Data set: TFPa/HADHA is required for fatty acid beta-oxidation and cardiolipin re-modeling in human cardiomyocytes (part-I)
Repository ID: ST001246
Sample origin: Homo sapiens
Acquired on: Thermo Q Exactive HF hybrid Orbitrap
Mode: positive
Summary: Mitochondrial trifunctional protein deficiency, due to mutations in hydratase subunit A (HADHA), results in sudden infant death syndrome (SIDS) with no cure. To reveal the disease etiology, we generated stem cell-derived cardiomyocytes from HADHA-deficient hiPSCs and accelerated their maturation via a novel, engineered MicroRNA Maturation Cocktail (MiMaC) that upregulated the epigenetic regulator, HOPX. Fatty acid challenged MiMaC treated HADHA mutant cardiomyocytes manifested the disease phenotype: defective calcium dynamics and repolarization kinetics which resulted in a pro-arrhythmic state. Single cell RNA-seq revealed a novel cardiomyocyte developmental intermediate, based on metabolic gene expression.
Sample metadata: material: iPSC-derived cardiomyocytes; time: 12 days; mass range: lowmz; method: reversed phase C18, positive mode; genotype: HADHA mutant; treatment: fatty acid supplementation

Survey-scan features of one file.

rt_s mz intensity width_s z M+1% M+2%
266 614.409 2.3e5 5 - - -
266 279.141 2.3e5 7 - - -
266 766.534 2.3e5 3 - - -
267 216.095 5.9e5 17 - - -
267 741.553 2.5e6 4 1 38 -
267 144.175 4.9e5 34 - - -
267 699.502 2.8e5 2 - - -
267 317.115 2.2e5 5 - - -
268 664.528 1.9e6 3 1 31 13
268 132.138 5.0e5 97 - - -
268 784.583 3.6e5 2 - - -
268 651.535 3.4e5 3 - - -
268 712.528 2.5e5 3 1 53 -
268 790.533 3.0e5 4 2 123 -
269 201.639 7.6e5 3 - - -
269 201.645 4.7e5 3 - - -
269 792.552 2.8e5 3 - - -
269 816.045 2.5e5 3 - - -
269 652.538 2.5e5 3 - - -
269 738.507 1.2e6 4 1 61 -
269 189.135 6.0e5 7 - - -
269 363.289 3.9e5 4 - - -
269 189.140 3.9e5 5 - - -
269 201.889 3.8e5 3 - - -
269 788.524 3.6e5 5 - - -
269 787.530 3.5e5 9 - - -
269 189.386 2.7e5 5 - - -
269 900.602 2.6e5 4 - - -
269 870.524 2.3e5 3 - - -
269 201.895 2.3e5 3 - - -
269 886.509 2.2e5 3 1 79 -
270 816.575 6.6e5 4 1 46 -
270 764.546 3.6e5 5 1 51 -
270 170.096 3.1e5 12 - - -
270 304.208 2.5e5 5 - - -
270 214.102 7.7e5 3 - - -
270 799.548 2.4e5 2 - - -
270 848.549 2.3e5 3 - - -
270 738.543 4.7e5 4 1 40 -
270 834.590 3.6e5 4 - - -
270 821.529 2.2e5 3 - - -
271 301.141 2.5e6 13 1 20 -
271 842.590 1.0e6 4 1 56 17
271 313.273 5.9e5 3 - - -
271 766.560 3.8e5 3 - - -
271 771.515 2.4e5 2 - - -
272 1046.659 2.0e6 3 1 60 16
272 1024.677 1.5e6 3 1 58 19
272 413.266 7.9e5 12 - - -
272 389.305 3.8e5 4 - - -
272 825.564 3.6e5 3 - - -
272 847.547 3.3e5 3 - - -
272 749.533 3.0e5 3 - - -
272 756.618 2.4e5 3 - - -
272 385.346 6.8e5 3 1 36 -
272 214.101 6.0e5 3 - - -
272 890.574 2.5e5 3 - - -
272 690.543 3.6e5 4 1 42 -
272 909.547 3.5e5 3 1 60 -
273 810.599 2.6e5 4 1 59 -
273 904.591 1.1e6 4 1 60 15
273 281.165 5.5e5 97 - - -
273 850.251 5.0e5 3 - - -
273 790.532 4.6e5 4 1 54 -
273 851.251 4.3e5 3 1 80 42
273 226.217 2.6e5 3 - - -
273 745.587 2.4e5 3 - - -
274 804.551 3.0e6 4 1 44 -
274 1181.751 1.3e6 4 1 59 29
274 627.535 1.1e6 4 - - -
274 195.639 5.5e5 4 - - -
274 887.564 5.5e5 4 1 53 -
274 740.519 3.9e5 8 - - -
274 195.644 3.3e5 3 - - -
274 469.365 2.6e5 3 - - -
274 765.610 2.3e5 3 - - -
274 131.162 1.9e6 21 - - -
275 797.529 1.2e6 2 1 49 -
275 195.889 2.6e5 3 - - -
275 752.520 2.6e6 3 1 49 -
275 775.546 2.2e6 4 1 56 19
275 765.561 1.1e6 4 - - -
275 856.583 1.0e6 5 1 59 -
275 740.559 7.5e5 3 1 40 -
275 786.528 7.3e5 9 - - -
275 714.542 6.1e5 6 1 62 -
275 611.541 3.4e5 3 - - -
275 714.506 2.7e5 3 - - -
275 871.569 3.6e5 2 - - -
276 142.004 2.6e5 2 - - -
276 182.887 3.0e5 6 - - -
277 833.587 3.3e6 5 1 40 -
277 182.631 1.3e6 5 - - -
277 343.286 7.0e5 2 - - -
277 766.529 5.4e5 2 - - -
277 703.914 6.9e5 4 - - -
278 125.000 2.0e6 4 - - -
278 681.327 1.4e6 4 - - -
278 176.397 8.4e5 4 - - -
278 682.282 7.2e5 4 - - -
278 182.882 6.2e5 4 - - -
278 681.309 1.2e6 4 - - -
278 795.571 9.6e5 4 - - -
278 182.636 8.3e5 5 - - -
279 1077.341 8.2e5 5 - - -
280 721.587 1.7e6 4 1 50 -
280 878.576 1.4e6 2 1 46 -
280 790.535 3.6e5 2 - - -
280 601.519 1.6e6 4 1 34 -
280 551.503 1.1e6 4 - - -
280 746.559 7.6e5 2 - - -
280 861.549 7.3e5 3 - - -
280 768.579 6.6e5 2 - - -
280 159.011 6.1e5 11 - - -
280 858.600 4.3e5 2 - - -
280 862.622 6.0e5 3 - - -
280 681.473 3.5e5 2 - - -
281 828.554 1.1e6 4 1 51 -
281 767.577 5.5e5 2 - - -
281 195.644 2.3e5 5 - - -
281 778.536 2.7e6 4 1 45 -
281 189.135 1.2e6 8 - - -
281 189.140 7.6e5 8 - - -
281 217.089 7.3e5 3 - - -
281 696.495 2.8e5 3 - - -
282 189.386 5.6e5 7 - - -
282 164.136 4.5e5 5 - - -
282 194.118 3.1e5 4 - - -
282 804.551 1.0e6 3 1 62 -
282 811.532 5.6e5 3 - - -
282 742.533 4.4e5 4 - - -
282 830.565 4.1e5 5 - - -
282 201.639 3.9e5 3 - - -
282 180.159 3.4e5 8 - - -
282 189.391 3.1e5 9 - - -
282 930.606 3.1e6 4 1 60 20
282 718.537 1.9e6 4 1 43 -
282 913.580 1.2e6 3 - - -
282 717.529 9.6e5 3 2 73 -
282 171.149 7.6e5 9 - - -
282 760.511 6.1e5 4 - - -
282 201.644 2.5e5 2 - - -
283 653.550 2.7e6 3 1 48 10
283 366.264 1.6e6 4 1 16 -
283 711.745 8.8e5 3 - - -
283 729.022 7.0e5 2 - - -
283 200.074 4.8e5 7 - - -
283 228.105 2.1e5 5 - - -
283 176.887 2.0e6 4 - - -
283 794.567 1.5e6 4 1 59 -
283 741.562 9.6e5 3 - - -
283 436.342 8.2e5 2 - - -
283 478.389 8.1e5 2 - - -
283 177.133 8.1e5 4 - - -
283 762.601 6.0e5 4 - - -
283 191.070 5.5e5 4 - - -
283 787.531 4.9e5 6 - - -
283 177.137 4.5e5 4 - - -
284 324.217 2.2e6 6 1 25 -
284 301.141 1.2e6 5 - - -
284 380.279 9.1e5 3 - - -
284 187.061 5.5e5 5 - - -
284 281.165 4.9e5 5 - - -
284 188.055 2.4e5 5 - - -
284 214.077 7.9e5 8 - - -
284 212.074 4.1e5 7 - - -
285 740.558 1.8e6 5 - - -
285 182.394 1.7e6 2 - - -
285 740.521 1.7e6 5 1 59 -
285 771.572 1.6e6 7 - - -
285 156.113 1.3e6 6 - - -
285 182.399 9.9e5 2 - - -
285 182.645 7.9e5 2 - - -
285 701.386 7.7e5 3 - - -
285 818.591 6.8e5 3 - - -
285 129.102 6.5e5 4 - - -
285 772.527 6.4e5 4 - - -
285 194.142 4.8e5 2 - - -
285 736.511 2.5e6 2 1 41 -
285 738.549 1.8e6 2 - - -
285 790.537 1.8e6 2 1 40 -
285 698.557 1.3e6 2 1 41 -
285 786.527 1.2e6 3 - - -
285 935.562 1.0e6 2 - - -
285 236.168 7.5e5 6 - - -
286 688.491 2.7e6 2 1 56 -
286 678.543 1.1e6 3 - - -
286 714.506 1.1e6 2 - - -
286 770.569 3.0e6 7 - - -
286 745.557 2.3e6 4 1 19 -
286 392.287 1.9e6 7 - - -
286 757.390 9.5e5 3 - - -
286 208.143 3.8e5 3 - - -
286 279.150 3.3e5 5 - - -
287 300.145 6.0e5 5 - - -
287 187.057 3.0e5 4 - - -
287 445.368 2.4e5 4 - - -
287 733.618 2.0e6 4 - - -
287 755.540 1.5e6 4 - - -
287 728.560 1.3e6 3 - - -
287 132.138 5.0e5 3 - - -
287 772.576 4.8e5 3 - - -
287 183.391 2.4e6 5 - - -
287 752.560 1.4e6 3 - - -
287 478.389 7.6e5 4 - - -
288 202.148 3.1e5 4 - - -
288 750.565 2.9e6 2 - - -
288 429.372 2.9e6 4 1 33 -
288 226.144 1.1e6 4 - - -
288 717.589 9.4e5 3 - - -
288 156.881 8.9e5 3 - - -
288 183.636 8.5e5 5 - - -
288 156.884 7.0e5 3 - - -
288 226.394 6.8e5 2 - - -
288 157.132 3.6e5 3 - - -
289 863.564 2.1e6 3 1 53 -
289 226.150 6.1e5 3 - - -
289 654.553 8.0e5 3 - - -
289 787.581 7.8e5 2 - - -
290 931.606 1.1e6 4 - - -
291 804.552 3.0e6 5 - - -
291 782.170 1.1e6 3 - - -
291 930.605 2.1e6 4 - - -
291 196.140 2.1e6 4 - - -
291 714.506 2.1e6 3 1 27 -
291 653.550 1.6e6 3 - - -
291 913.577 1.2e6 2 - - -
291 708.600 1.3e6 2 - - -
292 805.555 2.3e6 4 - - -
292 714.543 2.7e6 3 1 39 -
293 579.526 9.4e5 2 - - -
293 159.011 3.9e5 3 - - -
293 304.213 1.4e6 8 - - -
294 830.566 1.8e6 4 1 26 -
294 809.499 1.7e6 3 - - -
294 682.563 9.4e5 3 - - -
294 217.089 7.6e5 5 - - -
294 720.552 3.2e6 5 1 50 -
294 202.393 3.0e6 5 - - -
294 202.399 2.1e6 4 - - -
294 236.074 7.6e5 5 - - -
295 790.575 2.4e6 4 1 52 -
295 733.663 1.2e6 4 - - -
295 802.303 7.6e5 3 - - -
295 734.624 6.9e5 2 - - -
296 190.145 9.1e5 4 - - -
296 784.754 1.4e6 5 - - -
296 758.200 3.9e5 4 - - -
297 752.872 1.6e6 3 - - -
297 764.332 1.5e6 3 - - -
297 125.000 1.1e6 3 - - -
297 758.956 5.6e5 4 - - -
297 770.062 1.1e6 3 - - -
297 536.504 8.6e5 3 - - -
298 719.596 1.1e6 4 - - -
298 749.617 9.4e5 3 - - -
299 770.568 1.7e6 5 1 43 -
299 232.119 8.3e5 8 - - -
300 785.655 1.8e6 3 - - -
300 816.590 1.4e6 4 1 62 -
300 185.127 6.4e5 3 - - -
300 215.088 6.3e5 13 - - -
300 196.399 2.1e6 5 - - -
300 842.628 6.6e5 4 1 69 -
301 788.595 2.7e6 4 - - -
301 774.542 9.8e5 4 - - -
301 775.547 8.8e5 4 - - -
301 754.536 8.0e5 4 - - -
301 858.598 8.0e5 3 1 26 -
301 856.582 5.5e5 4 - - -
301 813.196 4.8e5 3 - - -
301 135.084 4.3e5 4 - - -
301 180.135 4.3e5 3 - - -
301 185.132 4.2e5 3 - - -
301 183.386 3.6e5 4 - - -
301 191.070 2.6e5 8 - - -
301 185.378 2.6e5 3 - - -
301 217.089 8.6e5 3 - - -
301 219.047 6.5e5 3 - - -
302 141.000 3.0e6 8 - - -
302 216.095 7.4e5 6 - - -
302 194.117 4.1e5 5 - - -
302 233.112 4.1e5 3 - - -
302 160.023 4.0e5 8 - - -
302 742.574 2.6e6 4 1 49 -
302 861.619 2.2e6 4 1 22 -
302 781.555 1.3e6 3 - - -
302 704.577 9.6e5 4 - - -
302 214.077 9.0e5 4 - - -
302 324.217 8.5e5 2 - - -
302 826.558 6.8e5 3 - - -
302 236.074 4.9e5 7 - - -
302 823.605 4.5e5 4 - - -
302 208.647 4.5e5 5 - - -
302 380.280 4.5e5 3 - - -
302 831.570 4.3e5 3 - - -
302 756.551 2.6e5 6 - - -
302 130.161 2.5e5 8 - - -
302 202.399 2.3e5 4 - - -
302 736.528 9.3e5 4 1 54 -
302 230.140 2.1e5 3 - - -
303 236.167 2.1e5 3 - - -
303 731.606 1.3e6 3 - - -
303 778.566 5.9e5 4 - - -
303 192.138 5.6e5 2 - - -
303 144.175 5.3e5 6 - - -
303 341.305 5.9e5 3 - - -
303 930.605 5.0e5 2 - - -
304 625.519 7.6e5 3 - - -
304 191.637 2.1e6 4 - - -
304 191.632 1.8e6 4 2 12 -
304 191.887 9.3e5 4 - - -
304 191.882 9.3e5 3 - - -
304 186.639 5.4e5 4 - - -
304 192.147 3.2e5 3 - - -
304 339.289 3.1e5 6 - - -
305 191.645 3.2e6 4 - - -
305 191.891 2.6e6 4 - - -
305 191.896 1.6e6 4 - - -
305 192.142 5.7e5 4 - - -
305 812.136 3.6e5 3 - - -
306 758.412 5.3e5 3 - - -
307 864.574 6.5e5 2 - - -
307 795.563 4.7e5 3 - - -
307 156.113 6.8e5 11 - - -
308 720.583 1.4e6 3 - - -
308 873.583 5.5e5 3 - - -
308 1052.709 3.0e6 3 1 51 -
308 445.367 2.3e6 3 1 45 -
308 165.091 2.1e6 3 - - -
308 198.150 2.0e6 3 - - -
308 932.621 1.9e6 3 1 71 -
308 698.512 1.8e6 3 1 45 -
308 366.264 1.8e6 9 1 13 -
308 198.395 1.6e6 3 - - -
308 517.485 1.5e6 1 1 27 -
308 794.560 1.5e6 5 - - -
308 703.575 1.4e6 6 - - -
308 836.540 1.2e6 5 - - -
308 800.580 9.1e5 1 - - -
308 198.400 8.7e5 3 - - -
308 478.389 8.4e5 3 - - -
308 656.569 7.6e5 2 - - -
308 862.621 7.6e5 3 - - -
308 915.596 7.3e5 1 - - -
308 304.215 6.5e5 2 - - -
308 203.636 5.7e5 3 - - -
308 198.646 3.4e5 1 - - -
308 492.404 3.0e5 3 - - -
308 185.632 2.7e5 3 - - -
308 436.342 2.7e5 7 - - -
308 202.646 2.2e6 4 - - -
308 191.070 8.0e5 1 - - -
308 736.585 7.4e5 3 - - -
308 209.081 6.5e5 4 - - -
308 719.607 3.5e5 4 - - -
308 279.150 3.0e5 3 - - -
309 214.077 1.0e6 10 - - -
309 206.089 7.0e5 4 - - -
309 215.088 4.9e5 4 - - -
309 159.011 7.3e5 7 - - -
309 124.087 4.4e5 6 - - -
309 756.553 3.8e5 3 - - -
309 185.636 2.2e5 3 - - -
310 216.095 5.9e5 3 - - -
310 217.089 6.6e5 6 - - -
310 236.074 5.4e5 6 - - -
310 135.084 4.6e5 7 - - -
310 164.136 3.3e5 7 - - -
311 832.582 1.9e6 5 1 58 -
311 822.600 1.7e6 6 1 62 13
311 605.315 1.6e6 3 1 32 -
311 764.521 6.6e5 4 - - -
311 818.567 6.2e5 7 1 50 -
311 790.573 2.7e6 3 1 50 -
311 192.144 2.0e6 3 2 14 -
311 194.154 1.7e6 26 - - -
311 764.556 1.3e6 3 1 33 -
311 192.149 1.2e6 4 - - -
311 192.395 9.5e5 4 - - -
311 185.640 7.3e5 4 - - -
311 192.400 6.5e5 3 - - -
311 185.645 5.5e5 3 - - -
311 301.141 5.3e5 5 - - -
312 324.217 1.0e6 8 1 14 -
312 281.165 4.5e5 10 - - -
312 192.138 4.3e5 2 - - -
312 233.112 3.2e5 3 - - -
312 886.631 1.8e6 6 1 71 28
312 132.138 4.5e5 5 - - -
312 129.102 4.4e5 7 - - -
312 230.140 3.7e5 5 - - -
312 721.584 2.7e5 4 - - -
312 762.601 1.4e6 3 1 45 29
312 171.149 5.7e5 8 - - -
312 300.144 4.0e5 4 - - -
312 236.167 3.2e5 6 - - -
312 200.074 2.8e5 9 - - -
313 761.580 5.5e5 3 - - -
313 911.561 5.4e5 2 - - -
